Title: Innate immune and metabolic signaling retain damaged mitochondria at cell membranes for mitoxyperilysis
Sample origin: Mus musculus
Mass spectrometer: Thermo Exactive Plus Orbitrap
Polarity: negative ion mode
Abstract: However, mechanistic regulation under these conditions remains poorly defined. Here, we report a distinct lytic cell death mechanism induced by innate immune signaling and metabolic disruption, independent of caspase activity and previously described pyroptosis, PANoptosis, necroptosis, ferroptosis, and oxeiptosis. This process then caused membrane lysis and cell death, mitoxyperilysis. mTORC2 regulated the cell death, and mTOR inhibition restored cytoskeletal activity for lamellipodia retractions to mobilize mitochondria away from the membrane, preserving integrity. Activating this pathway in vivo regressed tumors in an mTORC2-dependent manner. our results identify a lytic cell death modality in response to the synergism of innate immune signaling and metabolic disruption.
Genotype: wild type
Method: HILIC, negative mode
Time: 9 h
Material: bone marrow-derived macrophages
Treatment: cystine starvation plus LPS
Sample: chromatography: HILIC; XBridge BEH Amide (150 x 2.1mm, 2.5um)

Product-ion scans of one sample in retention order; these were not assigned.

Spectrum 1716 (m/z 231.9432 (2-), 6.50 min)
54.930 (65), 59.926 (47), 61.988 (999), 65.328 (51), 74.464 (53), 74.491 (52), 75.592 (49), 91.011 (50), 93.186 (53), 99.573 (56), 106.613 (66), 106.919 (56), 119.636 (57), 139.976 (63), 146.966 (335), 160.312 (54), 190.551 (72), 200.036 (69)

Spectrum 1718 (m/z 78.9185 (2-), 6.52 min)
78.919 (999)

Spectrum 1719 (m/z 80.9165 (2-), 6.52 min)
80.917 (999)

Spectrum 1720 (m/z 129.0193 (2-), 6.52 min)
85.029 (999), 129.019 (124)

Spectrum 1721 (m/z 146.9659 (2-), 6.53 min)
61.988 (999)

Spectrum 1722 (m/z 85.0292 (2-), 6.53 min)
63.493 (14), 67.779 (15), 75.495 (15), 78.862 (13), 85.029 (999), 91.633 (14), 93.572 (15), 94.045 (18), 99.361 (15)

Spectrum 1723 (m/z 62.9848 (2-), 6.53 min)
62.985 (999), 62.992 (374)

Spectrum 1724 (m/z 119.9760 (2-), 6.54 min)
61.988 (719), 79.957 (514), 119.976 (999)

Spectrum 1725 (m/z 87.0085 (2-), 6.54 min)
53.469 (319), 54.322 (316), 79.295 (349), 87.009 (999), 93.213 (336)

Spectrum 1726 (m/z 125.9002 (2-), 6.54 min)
53.367 (10), 56.781 (10), 56.980 (17), 57.975 (13), 73.367 (10), 74.925 (9), 81.671 (9), 87.398 (10), 88.746 (10), 91.237 (11), 113.225 (10), 121.192 (12), 125.900 (999), 131.970 (13), 134.809 (12), 140.564 (13), 143.767 (10)

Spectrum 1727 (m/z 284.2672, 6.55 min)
56.978 (28), 131.875 (38), 233.046 (41), 235.782 (37), 284.268 (999)

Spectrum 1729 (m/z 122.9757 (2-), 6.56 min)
64.970 (23), 79.957 (493), 94.981 (451), 122.976 (999)

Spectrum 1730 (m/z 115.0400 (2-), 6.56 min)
71.013 (98), 71.050 (999), 97.029 (125), 115.040 (649)

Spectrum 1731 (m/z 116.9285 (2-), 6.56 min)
73.029 (13), 99.926 (112), 116.929 (999)

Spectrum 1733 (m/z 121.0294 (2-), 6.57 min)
50.998 (15), 58.001 (14), 58.756 (15), 59.931 (16), 76.970 (42), 77.541 (16), 86.729 (22), 93.034 (17), 121.030 (999), 130.251 (20), 132.206 (20)

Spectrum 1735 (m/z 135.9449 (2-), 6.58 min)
80.965 (647), 105.960 (218), 109.942 (826), 135.945 (999)

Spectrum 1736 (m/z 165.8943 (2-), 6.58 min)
61.988 (484), 80.917 (999), 83.045 (31), 91.633 (47), 116.302 (35), 136.017 (56), 138.020 (60), 152.515 (32), 165.895 (155), 169.296 (32)

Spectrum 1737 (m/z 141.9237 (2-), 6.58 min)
99.926 (999), 109.934 (672), 141.924 (224)

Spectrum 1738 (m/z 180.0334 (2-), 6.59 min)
52.528 (65), 59.487 (80), 61.988 (73), 63.452 (72), 65.716 (72), 67.243 (63), 68.153 (62), 68.506 (67), 71.759 (71), 78.919 (90), 78.987 (71), 79.957 (681), 80.286 (62), 82.948 (68), 87.561 (67), 88.669 (65), 93.127 (78), 99.584 (67), 100.277 (78), 101.794 (87), 108.220 (69), 109.392 (66), 116.072 (665), 122.759 (79), 124.546 (84), 136.040 (79), 180.034 (999), 193.918 (83)

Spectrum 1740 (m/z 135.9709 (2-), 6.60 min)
80.965 (53), 105.960 (23), 109.942 (84), 135.971 (999)

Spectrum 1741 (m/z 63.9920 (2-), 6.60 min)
63.962 (7), 63.992 (999)

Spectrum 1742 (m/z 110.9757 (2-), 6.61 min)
79.957 (94), 80.965 (23), 95.934 (8), 95.952 (39), 110.976 (999)

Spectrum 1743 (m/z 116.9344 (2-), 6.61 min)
73.029 (56), 99.926 (464), 116.935 (999)

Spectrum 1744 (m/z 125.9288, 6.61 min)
69.020 (16), 110.065 (20), 125.929 (999)

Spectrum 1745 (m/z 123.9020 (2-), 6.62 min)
51.632 (8), 56.492 (9), 65.449 (10), 72.104 (9), 77.353 (10), 79.957 (68), 80.956 (16), 85.224 (9), 89.173 (8), 90.209 (8), 91.633 (20), 94.981 (15), 95.980 (26), 95.984 (20), 102.511 (9), 108.516 (11), 113.559 (10), 123.902 (999)

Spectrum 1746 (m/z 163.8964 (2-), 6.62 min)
61.988 (427), 78.919 (999), 163.896 (213)

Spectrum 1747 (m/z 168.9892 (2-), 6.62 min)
54.111 (64), 54.429 (71), 56.116 (60), 58.823 (64), 70.346 (76), 80.917 (107), 107.387 (94), 125.098 (91), 131.945 (92), 134.017 (86), 140.525 (91), 162.558 (86), 168.989 (999)

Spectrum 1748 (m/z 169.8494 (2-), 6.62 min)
52.839 (15), 53.836 (13), 56.630 (13), 64.774 (16), 65.176 (15), 66.653 (17), 67.024 (15), 68.939 (14), 69.112 (14), 78.459 (15), 78.919 (73), 80.869 (17), 80.917 (152), 134.865 (20), 148.626 (19), 169.850 (999)

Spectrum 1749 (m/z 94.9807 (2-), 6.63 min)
54.393 (10), 56.163 (10), 59.371 (10), 68.897 (10), 75.063 (10), 79.957 (309), 80.246 (11), 81.971 (11), 93.324 (12), 94.981 (999), 100.223 (11), 105.054 (13), 106.581 (13), 112.387 (12)

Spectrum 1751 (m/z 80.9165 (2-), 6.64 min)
80.917 (999)

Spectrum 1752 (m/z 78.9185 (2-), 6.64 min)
78.919 (999)

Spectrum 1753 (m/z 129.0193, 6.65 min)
85.029 (999), 129.019 (123)

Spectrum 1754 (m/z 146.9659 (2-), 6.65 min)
61.988 (999)

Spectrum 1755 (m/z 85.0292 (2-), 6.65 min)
50.467 (12), 54.093 (11), 56.139 (12), 61.298 (11), 70.823 (12), 71.846 (12), 75.894 (12), 85.029 (999), 103.799 (13)

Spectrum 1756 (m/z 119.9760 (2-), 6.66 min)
61.988 (648), 79.635 (22), 79.957 (527), 94.799 (21), 119.976 (999)

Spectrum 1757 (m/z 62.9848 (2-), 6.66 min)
62.985 (999), 62.992 (320)

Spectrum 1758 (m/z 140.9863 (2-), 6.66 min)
59.013 (999), 68.998 (33), 91.632 (31), 96.960 (179), 122.976 (330), 140.987 (888), 152.321 (34)

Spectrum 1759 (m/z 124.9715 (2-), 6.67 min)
50.881 (22), 51.932 (24), 55.210 (22), 56.209 (21), 59.013 (26), 61.291 (23), 65.950 (23), 73.696 (29), 75.872 (27), 79.957 (56), 81.953 (552), 94.981 (39), 96.977 (433), 96.985 (55), 96.993 (374), 104.208 (26), 116.471 (27), 124.972 (999)

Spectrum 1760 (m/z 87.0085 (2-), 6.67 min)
52.671 (347), 56.534 (384), 63.547 (378), 64.989 (417), 72.293 (448), 84.377 (438), 85.038 (419), 87.009 (999), 99.902 (384)

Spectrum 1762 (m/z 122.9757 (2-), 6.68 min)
64.970 (21), 79.957 (501), 94.981 (477), 122.976 (999)

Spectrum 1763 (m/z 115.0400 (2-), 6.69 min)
71.013 (117), 71.050 (999), 97.029 (143), 115.040 (590)

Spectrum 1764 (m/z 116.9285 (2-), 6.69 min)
73.029 (15), 99.926 (105), 116.929 (999)

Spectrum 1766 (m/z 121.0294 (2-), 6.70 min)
52.500 (8), 56.487 (8), 76.970 (16), 83.779 (10), 93.335 (10), 114.855 (9), 118.741 (10), 121.030 (999), 127.590 (10), 129.155 (10)

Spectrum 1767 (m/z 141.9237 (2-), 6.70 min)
85.715 (44), 91.634 (46), 99.926 (999), 103.176 (33), 109.934 (796), 111.719 (30), 129.727 (33), 130.111 (33), 141.924 (343), 154.217 (32)

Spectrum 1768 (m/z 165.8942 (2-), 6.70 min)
61.988 (401), 80.917 (999), 138.019 (70), 165.895 (183)

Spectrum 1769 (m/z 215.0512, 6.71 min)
74.873 (13), 91.979 (17), 98.980 (17), 135.045 (28), 159.948 (23), 207.116 (18), 215.052 (999)

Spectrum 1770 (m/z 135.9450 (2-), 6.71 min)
80.965 (584), 105.960 (325), 109.942 (799), 135.945 (999)

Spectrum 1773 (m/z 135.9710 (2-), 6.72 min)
80.965 (64), 105.960 (19), 109.942 (85), 135.971 (999)

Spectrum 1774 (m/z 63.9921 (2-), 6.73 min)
54.345 (7), 63.992 (999)

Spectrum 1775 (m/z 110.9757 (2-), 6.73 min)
60.433 (6), 71.032 (5), 79.957 (84), 84.601 (5), 95.934 (12), 95.952 (14), 110.976 (999), 126.508 (6)

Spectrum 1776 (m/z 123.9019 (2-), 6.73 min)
53.174 (8), 54.054 (8), 57.339 (9), 57.757 (9), 62.658 (9), 62.834 (10), 66.816 (8), 69.007 (9), 69.068 (8), 71.649 (9), 74.033 (8), 74.609 (9), 78.827 (11), 79.957 (120), 80.956 (44), 81.995 (9), 86.722 (10), 89.400 (10), 94.981 (59), 95.210 (10), 95.980 (24), 95.984 (26), 114.380 (12), 123.902 (999), 130.480 (10), 140.950 (12)
